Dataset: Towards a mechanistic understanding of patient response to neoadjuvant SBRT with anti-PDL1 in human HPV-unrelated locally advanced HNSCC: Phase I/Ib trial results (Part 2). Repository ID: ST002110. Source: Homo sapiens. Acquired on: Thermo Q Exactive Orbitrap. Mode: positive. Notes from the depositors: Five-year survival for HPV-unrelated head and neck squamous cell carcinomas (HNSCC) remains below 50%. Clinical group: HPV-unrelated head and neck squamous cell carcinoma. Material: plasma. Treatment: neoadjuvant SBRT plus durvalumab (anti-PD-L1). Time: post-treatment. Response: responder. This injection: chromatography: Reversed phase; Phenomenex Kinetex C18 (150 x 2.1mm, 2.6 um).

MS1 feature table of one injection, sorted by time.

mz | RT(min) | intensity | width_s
162.907 | 3.74 | 6.3e4 | 3
107.967 | 3.74 | 6.3e4 | 3
203.933 | 3.74 | 6.0e4 | 3
96.922 | 3.74 | 5.5e4 | 3
86.096 | 3.74 | 5.0e4 | 4
148.935 | 3.74 | 4.9e4 | 3
218.919 | 3.74 | 4.9e4 | 3
122.096 | 3.74 | 4.7e4 | 3
147.977 | 3.74 | 4.4e4 | 3
173.201 | 3.74 | 4.3e4 | 2
138.906 | 3.74 | 4.1e4 | 5
832.582 | 3.74 | 3.9e4 | 2
206.894 | 3.74 | 3.6e4 | 3
184.889 | 3.74 | 3.5e4 | 2
136.112 | 3.74 | 3.0e4 | 2
838.509 | 3.74 | 3.0e4 | 6
148.993 | 3.74 | 2.9e4 | 4
194.154 | 3.74 | 2.8e4 | 2
242.925 | 3.74 | 2.8e4 | 2
848.538 | 3.74 | 2.6e4 | 2
830.566 | 3.74 | 2.6e4 | 2
158.998 | 3.74 | 2.5e4 | 3
294.938 | 3.74 | 2.5e4 | 1
208.891 | 3.74 | 2.4e4 | 3
88.076 | 3.74 | 2.4e4 | 5
636.758 | 3.74 | 2.3e4 | 13
232.896 | 3.74 | 2.2e4 | 2
190.902 | 3.74 | 2.2e4 | 3
231.928 | 3.74 | 2.2e4 | 4
194.117 | 3.74 | 2.1e4 | 3
828.551 | 3.74 | 2.0e4 | 2
118.122 | 3.74 | 2.0e4 | 3
176.143 | 3.74 | 1.8e4 | 2
128.143 | 3.74 | 1.8e4 | 2
185.115 | 3.74 | 1.8e4 | 7
165.925 | 3.74 | 1.7e4 | 3
243.941 | 3.74 | 1.7e4 | 3
184.170 | 3.74 | 1.6e4 | 2
362.926 | 3.74 | 1.6e4 | 1
179.933 | 3.74 | 1.5e4 | 5
274.881 | 3.74 | 1.5e4 | 3
220.865 | 3.74 | 1.4e4 | 3
262.180 | 3.74 | 1.4e4 | 2
708.263 | 3.74 | 1.4e4 | 1
308.816 | 3.74 | 1.4e4 | 3
98.919 | 3.74 | 1.3e4 | 3
281.164 | 3.74 | 1.3e4 | 50
150.932 | 3.74 | 1.3e4 | 3
225.138 | 3.74 | 1.3e4 | 2
352.897 | 3.74 | 1.2e4 | 2
258.980 | 3.74 | 1.1e4 | 5
778.534 | 3.74 | 1.1e4 | 2
242.847 | 3.74 | 1.1e4 | 2
173.078 | 3.74 | 1.1e4 | 2
165.113 | 3.74 | 1.1e4 | 4
276.878 | 3.74 | 1.0e4 | 1
223.884 | 3.74 | 9.9e3 | 1
658.740 | 3.74 | 9.7e3 | 5
250.177 | 3.74 | 9.4e3 | 1
174.938 | 3.74 | 9.1e3 | 3
916.525 | 3.74 | 8.9e3 | 1
135.067 | 3.74 | 8.8e3 | 1
116.082 | 3.74 | 8.8e3 | 2
233.912 | 3.74 | 8.7e3 | 1
865.527 | 3.74 | 8.3e3 | 2
247.884 | 3.74 | 8.3e3 | 1
79.990 | 3.74 | 7.9e3 | 4
344.865 | 3.74 | 7.9e3 | 1
148.112 | 3.74 | 7.9e3 | 2
137.096 | 3.74 | 7.9e3 | 2
702.562 | 3.74 | 7.7e3 | 2
354.285 | 3.74 | 7.7e3 | 3
288.853 | 3.74 | 7.6e3 | 1
258.889 | 3.74 | 7.4e3 | 2
116.107 | 3.74 | 7.4e3 | 5
182.154 | 3.74 | 7.3e3 | 1
167.923 | 3.74 | 7.0e3 | 2
252.876 | 3.74 | 6.9e3 | 1
234.893 | 3.74 | 6.9e3 | 2
252.195 | 3.74 | 6.7e3 | 2
135.003 | 3.74 | 6.6e3 | 3
106.039 | 3.74 | 6.6e3 | 4
141.102 | 3.74 | 6.5e3 | 3
896.468 | 3.74 | 6.5e3 | 1
112.896 | 3.74 | 6.4e3 | 1
222.868 | 3.74 | 6.2e3 | 2
278.824 | 3.74 | 6.1e3 | 3
174.128 | 3.74 | 6.0e3 | 1
142.123 | 3.74 | 5.9e3 | 3
204.933 | 3.74 | 5.9e3 | 3
139.087 | 3.74 | 5.9e3 | 1
835.602 | 3.74 | 5.8e3 | 2
178.881 | 3.74 | 5.8e3 | 2
795.573 | 3.74 | 5.7e3 | 3
264.852 | 3.74 | 5.7e3 | 2
266.849 | 3.74 | 5.4e3 | 3
874.553 | 3.74 | 5.3e3 | 2
90.091 | 3.74 | 4.9e3 | 4
192.138 | 3.74 | 4.8e3 | 2
113.107 | 3.74 | 4.8e3 | 1
212.201 | 3.74 | 4.7e3 | 3
900.568 | 3.74 | 4.6e3 | 3
790.535 | 3.74 | 4.4e3 | 5
222.862 | 3.74 | 4.1e3 | 2
225.881 | 3.74 | 4.1e3 | 1
261.892 | 3.74 | 4.0e3 | 3
753.053 | 3.74 | 4.0e3 | 6
368.425 | 3.74 | 4.0e3 | 4
65.019 | 3.74 | 3.9e3 | 7
614.340 | 3.74 | 3.8e3 | 4
210.888 | 3.74 | 3.7e3 | 3
142.901 | 3.74 | 3.7e3 | 7
164.143 | 3.74 | 3.5e3 | 4
774.541 | 3.74 | 3.5e3 | 6
810.536 | 3.74 | 3.4e3 | 5
281.842 | 3.74 | 3.3e3 | 4
154.880 | 3.74 | 3.2e3 | 2
222.052 | 3.74 | 3.0e3 | 3
137.948 | 3.74 | 3.0e3 | 3
100.112 | 3.75 | 7.7e4 | 2
140.068 | 3.75 | 7.6e4 | 2
725.556 | 3.75 | 6.1e4 | 2
332.331 | 3.75 | 6.0e4 | 2
258.279 | 3.75 | 4.2e4 | 1
546.353 | 3.75 | 4.1e4 | 3
804.551 | 3.75 | 3.3e4 | 2
284.331 | 3.75 | 3.1e4 | 2
256.299 | 3.75 | 2.4e4 | 1
796.524 | 3.75 | 2.3e4 | 2
542.321 | 3.75 | 1.8e4 | 2
125.082 | 3.75 | 1.4e4 | 2
326.378 | 3.75 | 1.1e4 | 3
94.065 | 3.75 | 1.1e4 | 2
768.552 | 3.75 | 1.0e4 | 1
723.540 | 3.75 | 9.2e3 | 2
360.362 | 3.75 | 9.2e3 | 2
789.619 | 3.75 | 9.2e3 | 1
766.572 | 3.75 | 8.0e3 | 2
732.554 | 3.75 | 7.7e3 | 2
772.585 | 3.75 | 7.0e3 | 2
754.534 | 3.75 | 6.7e3 | 3
822.539 | 3.75 | 6.2e3 | 2
791.574 | 3.75 | 5.4e3 | 3
782.059 | 3.75 | 3.9e3 | 5
568.336 | 3.75 | 3.5e3 | 6
742.535 | 3.75 | 3.4e3 | 5
151.035 | 3.77 | 3.8e5 | 5
192.062 | 3.77 | 7.4e4 | 2
153.033 | 3.77 | 4.8e4 | 1
169.046 | 3.77 | 3.1e4 | 1
95.044 | 3.78 | 3.6e5 | 4
124.041 | 3.78 | 6.0e4 | 2
345.919 | 3.78 | 4.1e4 | 1
179.025 | 3.78 | 3.2e4 | 1
204.020 | 3.79 | 2.7e5 | 3
223.014 | 3.79 | 1.3e5 | 8
336.909 | 3.79 | 2.1e5 | 4
90.007 | 3.80 | 2.9e5 | 3
122.964 | 3.80 | 1.5e5 | 7
195.020 | 3.80 | 4.4e5 | 17
133.993 | 3.80 | 4.0e5 | 7
117.028 | 3.80 | 3.9e5 | 5
104.008 | 3.80 | 3.9e5 | 3
116.517 | 3.80 | 3.8e5 | 4
97.991 | 3.80 | 3.8e5 | 6
203.021 | 3.80 | 3.7e5 | 3
137.998 | 3.80 | 3.6e5 | 3
782.569 | 3.80 | 3.4e5 | 4
86.559 | 3.80 | 3.4e5 | 2
164.067 | 3.80 | 3.2e5 | 5
151.950 | 3.80 | 3.2e5 | 4
296.146 | 3.80 | 3.0e5 | 4
208.039 | 3.80 | 2.9e5 | 4
403.760 | 3.80 | 2.8e5 | 2
131.035 | 3.80 | 2.7e5 | 3
103.011 | 3.80 | 2.6e5 | 3
287.632 | 3.80 | 2.4e5 | 2
330.876 | 3.80 | 2.3e5 | 4
180.044 | 3.80 | 2.1e5 | 4
72.990 | 3.80 | 2.1e5 | 3
117.015 | 3.80 | 2.1e5 | 3
146.989 | 3.80 | 2.1e5 | 7
114.558 | 3.80 | 2.0e5 | 3
186.000 | 3.80 | 2.0e5 | 3
204.011 | 3.80 | 2.0e5 | 4
104.955 | 3.80 | 2.0e5 | 3
105.963 | 3.80 | 1.9e5 | 3
153.948 | 3.80 | 1.8e5 | 7
331.675 | 3.80 | 1.8e5 | 4
341.923 | 3.80 | 1.7e5 | 4
329.878 | 3.80 | 1.7e5 | 4
125.963 | 3.80 | 1.6e5 | 3
344.922 | 3.80 | 1.5e5 | 4
343.924 | 3.80 | 1.5e5 | 4
150.988 | 3.80 | 1.5e5 | 2
338.908 | 3.80 | 1.5e5 | 5
313.928 | 3.80 | 1.5e5 | 2
419.755 | 3.80 | 1.4e5 | 3
187.997 | 3.80 | 1.3e5 | 2
134.032 | 3.80 | 1.3e5 | 8
